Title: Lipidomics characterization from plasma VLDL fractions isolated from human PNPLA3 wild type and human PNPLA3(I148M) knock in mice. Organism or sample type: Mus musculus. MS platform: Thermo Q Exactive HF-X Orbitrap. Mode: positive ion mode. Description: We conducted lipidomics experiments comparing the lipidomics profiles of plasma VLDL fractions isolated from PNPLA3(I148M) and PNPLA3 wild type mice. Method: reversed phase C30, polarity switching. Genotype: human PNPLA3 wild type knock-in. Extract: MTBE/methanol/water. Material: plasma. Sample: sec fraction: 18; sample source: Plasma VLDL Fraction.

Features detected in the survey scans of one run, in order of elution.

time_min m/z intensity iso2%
25.67 225.055 1.2e5 -
25.67 214.050 1.1e5 -
25.68 287.182 5.1e5 -
25.68 227.090 4.1e5 -
25.68 302.193 3.0e5 -
25.68 316.002 2.6e5 -
25.71 294.111 4.0e5 -
25.71 201.008 1.4e5 -
25.73 248.106 4.7e5 -
25.73 296.109 2.0e5 -
25.74 351.128 4.8e5 -
25.74 296.971 2.6e5 -
25.74 250.104 2.2e5 -
25.74 399.244 1.9e5 -
25.74 353.124 1.7e5 -
25.74 376.164 1.4e5 -
25.74 212.114 1.3e5 -
25.76 228.073 2.0e5 -
25.77 323.931 2.1e5 -
25.79 419.116 1.3e5 -
25.79 226.050 1.2e5 -
25.80 247.050 2.9e5 -
25.80 246.052 1.3e5 -
25.82 239.161 1.4e5 -
25.85 220.935 1.3e5 -
25.95 224.068 1.8e5 -
25.95 242.045 1.1e5 -
25.97 291.112 1.1e5 -
26.01 225.066 3.8e5 -
26.09 482.405 2.4e5 -
26.09 352.321 2.3e5 -
26.09 223.015 2.2e5 -
26.09 570.458 2.1e5 -
26.09 526.432 2.0e5 -
26.09 223.989 1.6e5 -
26.09 371.277 1.5e5 -
26.09 286.025 1.5e5 -
26.09 305.157 1.3e5 -
26.09 614.484 1.2e5 -
26.15 291.057 1.3e5 -
26.26 417.176 2.5e5 -
26.26 371.170 1.5e5 -
26.29 419.171 1.0e5 -
26.46 227.010 1.3e5 -
26.54 526.432 3.1e5 -
26.54 482.405 2.9e5 -
26.54 570.458 1.8e5 -
26.54 614.485 1.3e5 -
26.85 261.066 3.6e5 -
26.85 256.087 2.5e5 -
26.85 201.008 2.2e5 -
26.85 226.130 1.8e5 -
26.85 243.019 1.8e5 -
26.85 223.988 1.8e5 -
26.85 286.024 1.4e5 -
26.85 305.157 1.2e5 -
26.85 614.484 1.1e5 -
28.40 261.066 3.9e5 -
28.40 261.131 3.6e5 -
28.40 443.334 3.5e5 -
28.40 371.277 3.4e5 -
28.40 305.157 3.0e5 -
28.40 388.254 2.7e5 -
28.40 415.303 2.7e5 -
28.40 429.319 2.2e5 -
28.40 223.989 2.1e5 -
28.40 205.145 2.1e5 -
28.40 201.008 2.0e5 -
28.40 243.020 1.5e5 -
28.40 385.293 1.2e5 -
28.42 336.326 4.5e5 -
28.42 681.651 4.1e5 -
28.42 298.274 3.9e5 -
28.42 354.337 3.6e5 -
28.42 540.447 3.2e5 -
28.42 400.322 3.0e5 -
28.42 496.421 2.8e5 -
28.42 256.087 2.4e5 -
28.42 498.401 2.4e5 -
28.42 685.625 2.4e5 -
28.42 452.395 2.2e5 -
28.42 368.316 2.0e5 -
28.42 457.277 1.7e5 -
28.42 266.223 1.6e5 -
28.42 286.025 1.4e5 -
28.42 370.332 1.4e5 -
28.42 366.301 1.3e5 -
28.42 226.180 1.3e5 -
28.42 496.385 1.2e5 -
28.42 408.369 1.2e5 -
28.42 723.601 1.1e5 -
28.42 540.412 1.1e5 -
